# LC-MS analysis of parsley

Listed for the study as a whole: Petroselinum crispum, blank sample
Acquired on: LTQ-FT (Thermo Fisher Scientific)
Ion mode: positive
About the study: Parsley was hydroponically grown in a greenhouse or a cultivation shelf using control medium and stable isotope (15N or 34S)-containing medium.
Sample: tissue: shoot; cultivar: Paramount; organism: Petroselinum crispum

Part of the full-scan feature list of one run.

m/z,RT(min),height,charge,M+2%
1023.2964,45.99,7.1e4,-,-
503.3206,45.99,5.3e4,-,-
681.2699,45.99,5.2e4,-,-
593.2850,45.99,3.2e4,-,-
855.3922,46.05,3.3e4,-,-
713.2534,46.05,3.2e4,-,-
480.4901,46.05,2.1e4,-,-
1065.3063,46.09,1.1e5,1,-
513.2529,46.09,5.5e4,-,-
409.2071,46.09,3.1e4,-,-
307.1021,46.15,1.4e5,-,-
409.2046,46.15,3.3e4,-,-
249.2059,46.15,2.6e4,-,-
699.3798,46.20,1.2e5,-,-
589.1926,46.20,7.4e4,-,-
904.2250,46.20,4.8e4,-,-
846.0734,46.20,2.4e4,-,-
667.1505,46.27,1.7e5,-,-
625.3443,46.27,4.1e4,-,-
845.4356,46.34,2.0e5,1,-
697.1606,46.34,1.6e5,-,-
417.1753,46.34,4.7e4,-,-
613.6917,46.34,2.8e4,-,-
681.3645,46.34,2.6e4,-,-
640.2646,46.39,2.4e4,-,-
690.1093,46.44,4.1e4,-,-
428.2131,46.44,3.7e4,-,-
434.2023,46.44,3.1e4,-,-
701.3808,46.44,2.5e4,-,-
199.0293,46.44,2.1e4,-,-
595.4262,46.49,2.7e4,-,-
595.0322,46.54,5.5e4,-,-
519.2134,46.54,5.4e4,-,-
594.9639,46.54,3.7e4,-,-
463.1247,46.54,3.4e4,-,-
119.0360,46.54,2.7e4,-,-
843.4160,46.59,4.3e4,-,-
521.3267,46.59,3.0e4,-,-
523.3474,46.64,1.2e5,1,-
1160.3246,46.64,8.3e4,-,-
